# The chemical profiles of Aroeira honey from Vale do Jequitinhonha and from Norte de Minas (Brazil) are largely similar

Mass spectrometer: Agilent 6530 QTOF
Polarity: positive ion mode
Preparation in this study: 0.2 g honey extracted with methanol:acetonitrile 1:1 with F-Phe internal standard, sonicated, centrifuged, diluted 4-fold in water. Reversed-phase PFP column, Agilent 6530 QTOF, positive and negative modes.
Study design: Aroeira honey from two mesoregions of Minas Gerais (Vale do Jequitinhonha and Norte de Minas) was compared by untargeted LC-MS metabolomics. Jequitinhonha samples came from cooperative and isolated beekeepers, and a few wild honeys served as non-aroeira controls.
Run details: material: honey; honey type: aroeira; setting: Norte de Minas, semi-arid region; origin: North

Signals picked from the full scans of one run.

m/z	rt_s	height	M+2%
123.117	267	1.2e3	-
385.347	267	1.2e3	-
394.300	267	1.1e3	-
125.929	267	1.1e3	-
122.097	267	2.9e3	-
583.454	267	2.6e3	-
572.449	267	2.2e3	-
329.172	267	1.7e3	-
152.984	267	1.1e3	-
116.977	268	4.8e3	-
297.241	268	2.3e3	-
392.288	268	1.2e3	-
124.896	269	1.2e3	-
141.004	269	1.1e3	-
295.162	270	1.1e3	-
277.150	270	2.8e3	-
342.158	271	1.7e3	-
132.102	272	1.3e3	-
123.047	274	1.1e3	-
166.960	274	1.7e3	-
229.156	276	2.5e3	-
144.101	276	1.2e3	-
161.061	277	1.8e3	-
137.964	277	1.3e3	-
157.008	278	1.3e3	-
119.035	279	1.3e3	-
282.131	279	1.2e3	-
100.957	279	1.6e3	-
140.987	279	1.2e3	-
175.920	279	1.1e3	-
125.927	280	1.2e3	-
122.097	281	2.7e3	-
109.944	281	2.6e3	-
353.303	282	1.3e3	-
118.920	283	4.2e3	-
234.150	283	1.4e3	-
127.073	285	1.2e3	-
231.143	285	1.2e3	-
281.123	285	1.1e3	-
194.081	286	1.8e3	-
140.956	286	1.4e3	-
236.150	286	1.3e3	-
298.129	288	4.0e3	-
229.154	288	2.0e3	-
167.034	288	1.7e3	-
282.134	289	4.0e3	-
170.995	289	1.6e3	-
141.003	289	1.1e3	-
276.195	290	2.5e3	-
148.076	290	1.3e3	-
316.997	290	1.1e3	-
161.066	291	2.8e3	-
237.088	291	1.3e3	-
127.074	292	1.6e3	-
149.065	293	2.0e3	-
109.944	293	1.6e3	-
122.097	293	2.5e3	-
329.133	293	1.2e3	-
367.119	294	1.4e3	-
111.046	294	1.4e3	-
140.958	294	1.8e3	-
104.010	294	1.2e3	-
425.194	295	2.2e3	-
132.102	295	2.4e3	-
102.947	295	1.2e3	-
346.141	297	2.4e3	-
491.138	297	1.6e3	-
119.084	297	1.2e3	-
124.047	298	3.3e3	-
236.150	298	1.2e3	-
367.119	298	1.2e3	-
204.061	298	1.2e3	-
316.995	298	1.2e3	-
507.188	298	1.2e3	-
382.150	298	1.1e3	-
360.166	298	1.7e3	-
345.058	298	1.4e3	-
110.068	298	1.3e3	-
109.066	299	1.5e3	-
103.055	299	1.3e3	-
107.050	300	2.5e3	-
244.942	300	1.8e3	-
120.907	300	1.2e3	-
220.028	300	1.2e3	-
441.299	300	1.1e3	-
229.157	300	3.2e3	-
137.060	300	2.3e3	-
118.066	300	1.6e3	-
120.050	301	1.7e3	-
122.024	301	2.4e3	-
194.084	301	1.4e3	-
174.991	301	1.3e3	-
300.145	302	2.9e3	-
330.154	302	1.3e3	-
234.150	303	1.1e3	-
152.982	303	1.2e3	-
419.318	304	1.3e3	-
122.097	305	3.2e3	-
297.241	305	1.8e3	-
125.929	305	1.8e3	-
109.945	305	1.7e3	-
152.984	305	1.3e3	-
316.138	305	3.1e3	-
121.030	305	3.1e3	-
149.062	305	2.0e3	-
303.148	305	1.1e3	-
151.029	305	1.1e3	-
128.952	306	3.7e3	-
229.155	306	2.5e3	-
329.171	306	2.1e3	-
295.159	306	4.0e3	-
167.034	306	1.5e3	-
143.034	306	1.2e3	-
273.187	306	1.2e3	-
315.157	307	1.8e3	-
330.086	307	1.3e3	-
244.945	307	1.3e3	-
346.139	307	1.3e3	-
161.064	307	2.7e3	-
140.956	307	1.7e3	-
194.082	308	2.3e3	-
122.969	308	1.3e3	-
179.068	308	1.1e3	-
342.155	308	3.2e3	-
329.175	308	1.3e3	-
441.300	309	1.4e3	-
278.151	309	2.9e3	-
141.958	309	1.4e3	-
248.150	310	3.3e3	-
126.968	310	1.2e3	-
404.155	310	1.2e3	-
360.167	311	1.4e3	-
324.145	312	1.2e3	-
170.996	312	1.1e3	-
189.067	312	1.2e3	-
488.177	313	2.8e3	-
122.054	313	1.2e3	-
528.166	313	1.1e3	-
314.160	314	2.1e3	-
438.198	315	1.6e3	-
194.118	315	1.3e3	-
142.907	315	1.1e3	-
109.944	316	1.4e3	-
122.097	316	2.6e3	-
271.082	316	1.8e3	-
150.092	316	1.8e3	-
287.077	316	1.3e3	-
329.174	317	1.8e3	-
245.078	317	1.5e3	-
330.090	317	1.3e3	-
287.073	317	1.3e3	-
175.086	317	1.4e3	-
130.064	317	1.2e3	-
311.074	318	2.0e3	-
315.156	318	1.5e3	-
203.084	318	1.1e3	-
438.193	318	1.6e3	-
223.064	318	1.1e3	-
288.111	320	1.8e3	-
273.185	320	1.3e3	-
107.068	320	1.2e3	-
216.125	320	1.1e3	-
170.995	322	1.5e3	-
110.071	322	1.3e3	-
353.300	322	1.2e3	-
330.156	323	3.8e3	-
265.024	323	1.7e3	-
360.166	323	1.7e3	-
345.140	323	1.3e3	-
287.111	323	4.4e3	-
147.063	323	2.1e3	-
152.981	323	1.8e3	-
243.942	323	1.2e3	-
144.102	324	2.5e3	-
457.209	324	1.5e3	-
361.111	324	1.4e3	-
237.089	324	2.0e3	-
126.968	324	1.1e3	-
365.111	325	2.0e3	-
213.025	325	1.4e3	-
145.050	325	2.8e3	-
438.198	325	2.5e3	-
239.997	325	1.9e3	-
136.991	325	1.9e3	-
313.093	325	1.5e3	-
216.121	325	1.2e3	-
182.997	326	5.3e3	-
127.040	326	4.8e3	-
241.155	326	1.6e3	-
353.303	326	1.6e3	-
128.048	326	1.2e3	-
347.095	326	3.0e3	-
164.985	326	1.9e3	-
125.928	326	1.5e3	-
122.097	327	2.6e3	-
109.944	327	1.7e3	-
215.016	327	1.2e3	-
432.151	327	1.1e3	-
254.102	327	2.0e3	-
430.161	327	1.5e3	-
148.076	327	1.3e3	-
329.169	327	1.2e3	-
179.071	327	1.2e3	-
194.082	328	3.8e3	-
149.058	328	2.1e3	-
170.999	328	1.1e3	-
161.061	328	2.0e3	-
331.099	328	1.3e3	-
449.164	328	1.3e3	-
251.103	329	5.2e3	-
365.107	329	2.1e3	-
345.137	329	1.6e3	-
308.112	329	1.1e3	-
312.146	329	2.2e3	-
216.124	329	1.2e3	-
486.196	330	1.1e3	-
152.057	331	1.8e3	-
116.930	331	1.3e3	-
286.128	331	1.3e3	-
137.047	332	5.0e3	-
405.129	332	1.3e3	-
324.145	332	2.4e3	-
263.105	332	1.1e3	-
328.139	333	2.0e3	-
140.958	333	1.5e3	-
221.093	333	1.1e3	-
178.086	334	4.7e3	-
110.073	334	1.4e3	-
157.009	335	1.2e3	-
102.128	336	2.6e3	-
170.081	336	2.1e3	-
124.039	336	2.1e3	-
234.081	336	1.1e3	-
162.104	336	1.7e3	-
103.055	336	1.3e3	-
419.316	337	1.1e3	-
340.139	338	2.7e3	-
275.112	338	1.1e3	-
180.103	338	1.9e3	-
365.133	338	1.6e3	-
275.109	338	1.3e3	-
144.065	338	1.2e3	-
126.968	339	1.2e3	-
180.101	340	2.1e3	-
100.933	340	2.0e3	-
123.046	340	1.6e3	-
165.056	340	1.3e3	-
146.061	340	2.9e3	-
430.155	340	1.4e3	-
147.062	340	1.1e3	-
109.945	341	1.4e3	-
472.145	341	1.2e3	-
121.029	341	3.3e3	-
297.243	341	2.5e3	-
122.097	341	2.4e3	-
161.060	341	2.3e3	-
414.270	341	2.3e3	-
122.966	341	1.9e3	-
353.303	341	1.2e3	-
297.240	342	2.2e3	-
315.159	342	1.7e3	-
329.173	342	1.6e3	-
222.113	342	1.4e3	-
396.130	342	1.1e3	-
313.092	342	1.4e3	-
315.155	342	1.4e3	-
231.077	342	1.3e3	-
130.066	342	1.2e3	-
320.113	343	1.6e3	-
279.162	343	1.4e3	-
430.158	345	2.5e3	-
179.071	345	1.2e3	-
216.980	345	1.1e3	-
105.034	345	1.4e3	-
232.134	346	2.8e3	-
136.062	346	1.3e3	-
216.124	346	1.3e3	-
310.093	347	1.2e3	-
365.135	347	1.5e3	-
252.086	347	1.2e3	-
382.146	347	1.1e3	-
254.101	348	1.7e3	-
398.146	348	1.4e3	-
109.944	348	1.5e3	-
315.155	348	1.3e3	-
254.104	348	1.2e3	-
241.104	349	1.3e3	-
140.071	350	4.1e3	-
149.059	350	1.7e3	-
342.155	350	1.2e3	-
290.115	351	2.3e3	-
126.949	351	1.1e3	-
419.314	351	1.4e3	-
170.996	351	1.1e3	-
486.195	352	1.8e3	-
321.145	352	1.7e3	-
347.095	353	2.5e3	-
396.133	353	1.7e3	-
414.141	353	1.4e3	-
131.930	354	4.6e3	-
396.129	354	2.2e3	-
399.140	354	2.0e3	-
346.148	354	1.6e3	-
543.184	355	1.9e3	-
244.942	355	1.8e3	-
346.151	355	1.4e3	-
219.049	355	1.2e3	-
360.164	355	1.1e3	-
160.075	355	1.3e3	-
180.101	356	3.5e3	-
310.129	356	3.4e3	-
345.109	356	1.7e3	-
144.103	356	1.5e3	-
383.144	356	2.3e3	-
292.119	357	2.5e3	-
383.147	357	2.3e3	-
137.965	357	1.6e3	-
380.134	357	1.9e3	-
109.944	357	1.7e3	-
124.040	358	2.2e3	-
122.097	358	4.0e3	-
340.140	358	2.3e3	-
105.035	358	1.5e3	-
109.102	358	1.3e3	-
121.030	359	3.6e3	-
341.170	359	1.2e3	-
296.104	359	1.1e3	-
111.044	359	2.6e3	-
324.144	359	1.6e3	-
127.074	360	1.4e3	-
338.122	360	1.4e3	-
303.147	360	1.3e3	-
204.061	360	1.1e3	-
419.317	360	1.1e3	-
279.160	361	2.1e3	-
110.071	361	1.4e3	-
123.046	361	1.4e3	-
266.102	361	1.8e3	-
192.065	362	1.7e3	-
135.044	362	1.9e3	-
268.155	363	2.4e3	-
472.175	363	1.4e3	-
365.106	363	1.7e3	-
126.967	363	1.5e3	-
189.067	363	1.3e3	-
361.111	363	1.2e3	-
130.065	364	1.3e3	-
493.182	365	2.1e3	-
273.185	365	1.4e3	-
170.997	365	1.1e3	-
283.081	366	1.5e3	-
110.072	366	1.5e3	-
353.305	366	1.1e3	-
315.158	367	2.0e3	-
138.965	367	1.8e3	-
353.302	367	1.1e3	-
345.110	368	2.3e3	-
136.063	368	1.5e3	-
179.071	368	1.3e3	-
180.102	368	4.1e3	-
354.156	368	3.0e3	-
943.992	368	1.4e3	-
185.043	368	1.2e3	-
161.061	369	1.7e3	-
120.908	369	1.3e3	-
122.055	369	1.1e3	-
194.118	369	3.1e3	-
282.122	369	1.8e3	-
150.079	369	1.4e3	-
512.176	369	1.1e3	-
363.156	370	1.5e3	-
265.027	370	1.4e3	-
173.072	372	3.6e3	-
318.155	372	2.6e3	-
441.803	372	1.1e3	-
233.093	373	4.3e3	-
141.959	373	1.5e3	-
280.118	373	1.4e3	-
166.959	373	1.4e3	-
542.189	373	1.2e3	-
166.086	373	3.0e3	-
468.187	373	1.7e3	-
234.101	373	1.1e3	-
120.082	374	4.9e3	-
133.928	374	2.3e3	-
122.968	374	1.9e3	-
301.194	374	1.5e3	-
246.044	374	1.1e3	-
220.097	374	4.2e3	-
274.109	374	4.0e3	-
244.098	374	3.0e3	-
174.092	374	2.7e3	-
330.147	374	2.0e3	-
140.959	374	1.8e3	-
368.135	374	1.7e3	-
274.107	375	4.5e3	-
208.097	375	2.2e3	-
149.057	375	1.8e3	-
372.104	375	1.7e3	-
103.055	375	1.4e3	-
